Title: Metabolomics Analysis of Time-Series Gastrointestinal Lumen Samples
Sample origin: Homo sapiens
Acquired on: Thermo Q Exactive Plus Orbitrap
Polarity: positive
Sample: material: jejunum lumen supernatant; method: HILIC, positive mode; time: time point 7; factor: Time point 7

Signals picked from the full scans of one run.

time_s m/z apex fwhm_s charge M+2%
48 118.0864 2.0e5 37 - -
48 74.0965 2.5e6 6 - -
48 214.0318 5.7e5 4 - -
48 101.0793 5.6e5 2 - -
48 198.1771 2.3e5 3 - -
49 214.1497 4.4e5 1 - -
49 61.0399 5.5e5 14 - -
50 74.0965 2.4e6 5 - -
51 92.0370 2.6e5 3 - -
51 60.0447 9.5e5 4 - -
51 214.1497 4.9e5 3 - -
52 88.1122 8.8e5 2 - -
52 536.3513 2.6e5 2 1 -
52 491.2928 6.4e5 2 1 -
54 74.0966 2.3e6 1 - -
54 77.0386 1.7e6 2 - -
56 88.1122 9.1e5 8 - -
56 772.2753 2.0e5 2 1 -
56 214.1491 5.4e5 2 - -
56 684.2044 3.0e5 2 1 57
56 758.2232 2.8e5 3 - -
56 832.2423 2.4e5 2 1 59
56 759.2236 2.4e5 2 1 29
57 647.4603 9.3e5 2 1 -
57 610.1853 5.3e5 2 1 41
57 536.1664 1.8e6 2 1 33
57 685.4366 4.2e5 2 1 -
57 694.4968 3.1e5 2 1 -
57 73.7153 3.1e5 2 - -
57 78.7217 2.7e5 2 - -
57 75.6072 2.1e5 2 - -
57 447.3477 2.0e6 2 1 4
58 74.0965 2.1e6 1 - -
58 492.4056 1.1e6 2 1 7
58 419.3165 2.0e5 2 - -
58 391.2850 5.8e5 2 1 -
58 436.3431 3.0e5 2 - -
58 531.4089 2.3e5 2 - -
58 356.2801 2.1e5 1 - -
59 308.2073 4.4e5 2 - -
59 336.2386 3.5e5 2 - -
59 311.2950 2.6e5 2 - -
59 432.3692 2.4e5 2 - -
59 291.1807 2.4e5 2 - -
59 269.2481 1.6e6 2 1 -
59 279.1596 7.9e5 2 - -
59 149.0236 5.4e5 4 - -
59 314.3060 5.3e5 2 1 -
59 255.2321 3.3e5 2 - -
59 283.2640 2.7e5 2 - -
59 336.2753 2.3e5 2 - -
60 283.0252 5.6e5 2 - -
60 351.1591 5.5e5 2 - -
60 286.2746 5.3e5 2 - -
60 306.1012 4.2e5 2 - -
60 241.2166 4.0e5 2 - -
60 324.2175 4.0e5 2 - -
60 328.0832 3.8e5 2 - -
60 198.1130 2.0e5 2 - -
60 219.1958 2.1e6 2 1 -
60 236.2225 1.5e6 2 1 -
60 227.2009 1.0e6 2 1 -
60 291.2323 6.5e5 2 1 -
60 214.0327 5.8e5 9 - -
60 273.1704 5.8e5 2 - -
60 290.1968 5.5e5 2 - -
60 98.9844 5.0e5 2 - -
60 115.0756 4.6e5 2 - -
60 318.2281 4.2e5 2 - -
60 244.2278 3.4e5 2 - -
60 304.2126 3.4e5 2 - -
60 293.2480 3.0e5 2 - -
60 308.2591 2.8e5 2 - -
60 272.2588 2.8e5 2 - -
61 267.1726 2.2e6 2 - -
61 320.2074 8.2e5 2 - -
61 304.1761 7.9e5 2 1 -
61 215.1280 7.0e5 2 - -
61 352.2854 5.4e5 2 - -
61 312.2305 4.6e5 2 - -
61 255.1960 3.9e5 2 - -
61 324.2539 3.8e5 2 - -
61 336.2902 3.8e5 3 1 -
61 95.0857 3.4e5 2 - -
61 113.0599 3.4e5 3 - -
61 300.2539 2.5e5 2 - -
61 378.2129 2.4e5 2 - -
61 213.1854 2.2e5 2 - -
61 310.2745 2.1e5 2 - -
61 280.1759 2.0e5 1 - -
61 342.2646 2.0e5 2 - -
61 340.2490 1.1e6 2 1 -
61 334.3322 1.1e6 2 1 -
61 265.2169 6.7e5 2 - -
61 307.2274 5.3e5 3 - -
61 273.2217 4.9e5 4 - -
61 253.1805 3.8e5 2 - -
61 265.1045 3.2e5 2 - -
61 276.1448 2.3e5 2 - -
61 311.2563 1.9e5 2 - -
